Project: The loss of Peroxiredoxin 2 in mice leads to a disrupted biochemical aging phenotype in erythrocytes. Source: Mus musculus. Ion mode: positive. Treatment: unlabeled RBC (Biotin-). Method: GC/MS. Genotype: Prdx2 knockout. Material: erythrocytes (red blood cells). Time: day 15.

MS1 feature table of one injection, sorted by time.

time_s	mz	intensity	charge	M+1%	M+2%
745	90.4	2.1e5	-	-	-
745	71.1	1.9e5	-	-	-
745	78.2	1.8e5	-	-	-
745	119.2	1.1e5	-	-	-
745	56.2	1.1e5	-	-	-
745	70.2	9.6e4	-	-	-
745	134.3	8.8e4	-	-	-
745	106.1	7.4e4	-	-	-
745	65.1	7.3e4	-	-	-
745	85.3	7.1e4	-	-	-
745	79.1	6.4e4	-	-	-
745	69.1	1.2e5	-	-	-
745	103.1	6.5e4	-	-	-
745	190.9	6.3e4	-	-	-
745	95.0	6.3e4	-	-	-
746	221.2	8.4e4	-	-	-
747	146.2	8.5e4	-	-	-
748	133.0	6.8e4	-	-	-
749	221.2	1.2e5	-	-	-
749	72.3	1.8e5	-	-	-
750	193.2	7.2e4	-	-	-
750	341.1	9.2e4	-	-	-
750	298.9	8.7e4	-	-	-
750	86.2	7.4e4	-	-	-
751	205.2	2.0e5	-	-	-
751	217.1	1.8e5	1	17	-
751	204.4	1.3e5	-	-	-
751	221.2	7.8e4	-	-	-
751	204.2	2.2e5	-	-	-
751	206.2	1.0e5	-	-	-
753	298.9	9.2e4	-	-	-
754	72.2	1.1e5	-	-	-
754	135.1	6.9e4	-	-	-
755	55.1	2.4e5	-	-	-
755	69.1	1.4e5	-	-	-
755	97.2	1.4e5	-	-	-
755	57.1	1.2e5	-	-	-
755	56.1	1.2e5	-	-	-
755	96.1	8.0e4	-	-	-
755	264.6	7.6e4	-	-	-
755	70.1	7.0e4	-	-	-
755	83.1	8.5e4	-	-	-
755	283.1	8.3e4	-	-	-
756	105.1	1.4e5	-	-	-
756	133.2	1.3e5	-	-	-
756	91.2	1.2e5	-	-	-
756	94.1	9.6e4	-	-	-
756	148.2	6.8e4	-	-	-
756	67.1	2.4e5	-	-	-
756	79.1	2.4e5	-	-	-
756	117.1	1.8e5	-	-	-
756	93.1	1.8e5	-	-	-
756	106.1	1.8e5	-	-	-
756	81.2	1.5e5	-	-	-
756	80.0	1.5e5	-	-	-
756	74.2	1.3e5	-	-	-
756	119.2	1.3e5	-	-	-
756	90.9	1.1e5	-	-	-
756	92.3	9.9e4	-	-	-
756	78.1	9.9e4	-	-	-
756	121.1	9.2e4	-	-	-
756	132.4	9.0e4	-	-	-
756	95.1	8.8e4	-	-	-
756	66.1	8.3e4	-	-	-
756	149.0	7.1e4	-	-	-
756	71.0	7.0e4	-	-	-
756	116.0	6.7e4	-	-	-
756	129.2	1.0e5	-	-	-
756	116.8	7.3e4	-	-	-
757	146.1	9.8e4	-	-	-
758	146.6	9.8e4	-	-	-
759	56.2	1.2e5	-	-	-
759	285.3	6.4e4	-	-	-
760	209.1	1.2e5	1	25	-
760	55.2	9.0e4	-	-	-
760	341.2	7.6e4	-	-	-
761	206.7	2.3e5	-	-	-
761	72.4	1.1e5	-	-	-
761	149.2	8.3e4	-	-	-
761	133.3	7.3e4	-	-	-
763	318.2	9.8e4	1	22	-
763	299.2	1.3e5	1	32	-
763	191.1	1.2e5	-	-	-
763	314.5	7.4e4	-	-	-
764	206.2	9.3e4	-	-	-
764	146.3	8.3e4	-	-	-
765	93.0	7.7e4	-	-	-
765	205.2	6.3e4	-	-	-
765	91.0	1.0e5	-	-	-
766	86.0	6.8e4	-	-	-
767	341.1	8.0e4	-	-	-
767	148.0	7.1e4	-	-	-
767	72.3	1.6e5	-	-	-
768	191.1	1.3e5	1	24	-
768	221.2	1.0e5	-	-	-
769	190.9	1.1e5	-	-	-
771	204.5	9.2e4	-	-	-
771	146.0	7.7e4	-	-	-
772	205.1	1.3e5	-	-	-
772	119.0	9.2e4	-	-	-
772	143.0	8.9e4	-	-	-
772	133.1	1.0e5	-	-	-
772	131.1	7.9e4	-	-	-
772	148.1	7.6e4	-	-	-
772	217.0	6.8e4	-	-	-
772	280.9	1.7e5	-	-	-
773	206.6	2.3e5	-	-	-
773	341.1	8.6e4	-	-	-
773	355.1	7.0e4	1	31	-
773	221.2	9.9e4	-	-	-
773	282.2	6.8e4	-	-	-
774	281.2	1.9e5	-	-	-
775	149.1	6.6e4	-	-	-
775	145.1	7.7e4	-	-	-
775	146.2	6.7e4	-	-	-
776	280.9	1.6e5	-	-	-
776	74.1	1.0e5	-	-	-
776	91.1	6.4e4	-	-	-
777	55.1	6.4e4	-	-	-
777	129.0	6.3e4	-	-	-
777	146.6	8.9e4	-	-	-
777	95.1	7.1e4	-	-	-
778	148.2	6.9e4	-	-	-
778	77.2	6.4e4	-	-	-
779	204.3	1.4e5	-	-	-
779	193.2	1.0e5	-	-	-
780	282.1	8.3e4	-	-	-
781	149.2	7.2e4	-	-	-
781	206.0	1.1e5	-	-	-
781	341.2	9.3e4	-	-	-
783	282.2	7.0e4	-	-	-
783	325.2	6.2e4	-	-	-
784	133.1	2.7e5	-	-	-
784	90.4	2.5e5	-	-	-
784	119.1	1.8e5	-	-	-
784	78.1	1.7e5	-	-	-
784	128.9	8.7e4	-	-	-
784	103.0	7.4e4	-	-	-
784	59.1	7.3e4	-	-	-
784	105.1	2.4e5	-	-	-
784	104.1	2.3e5	-	-	-
784	69.1	1.7e5	-	-	-
784	106.1	1.5e5	1	15	-
784	89.9	1.2e5	-	-	-
784	134.3	1.2e5	-	-	-
784	56.2	1.2e5	-	-	-
784	85.3	1.1e5	-	-	-
784	72.3	1.0e5	-	-	-
784	116.9	9.6e4	-	-	-
784	79.1	9.5e4	-	-	-
784	65.0	8.8e4	-	-	-
784	70.1	8.5e4	-	-	-
784	132.1	8.2e4	-	-	-
785	71.1	1.4e5	-	-	-
785	117.2	9.6e4	-	-	-
785	146.2	6.5e4	-	-	-
785	329.9	6.4e4	-	-	-
786	221.2	7.8e4	-	-	-
786	373.2	7.3e4	-	-	-
786	67.2	7.1e4	-	-	-
786	205.2	6.7e4	-	-	-
787	341.1	8.6e4	-	-	-
787	149.1	3.0e5	1	11	-
787	167.1	9.1e4	-	-	-
787	70.2	9.0e4	-	-	-
787	148.1	1.2e5	-	-	-
787	221.2	7.5e4	-	-	-
788	206.3	1.5e5	-	-	-
788	131.1	7.1e4	-	-	-
788	205.6	6.7e4	-	-	-
789	72.4	1.7e5	-	-	-
789	326.3	7.3e4	-	-	-
789	340.6	7.5e4	-	-	-
790	355.3	6.6e4	-	-	-
790	77.1	8.8e4	-	-	-
790	148.4	8.3e4	-	-	-
790	117.1	8.3e4	-	-	-
790	67.0	7.3e4	-	-	-
790	69.1	7.6e4	-	-	-
791	96.1	9.0e4	-	-	-
791	232.1	7.1e4	-	-	-
792	93.1	7.7e4	-	-	-
792	132.8	7.2e4	-	-	-
792	95.0	9.6e4	-	-	-
792	72.1	9.4e4	-	-	-
792	59.2	7.1e4	-	-	-
794	205.2	7.6e4	-	-	-
794	315.3	1.1e5	-	-	-
794	267.1	7.3e4	-	-	-
795	193.1	8.3e4	-	-	-
795	66.1	7.4e4	-	-	-
796	221.1	1.1e5	-	-	-
796	327.1	7.5e4	-	-	-
796	205.7	6.8e4	-	-	-
796	148.1	7.4e4	-	-	-
796	355.2	6.4e4	-	-	-
796	222.2	6.5e4	-	-	-
797	72.4	9.4e4	-	-	-
799	190.8	6.8e4	-	-	-
800	96.1	1.2e5	-	-	-
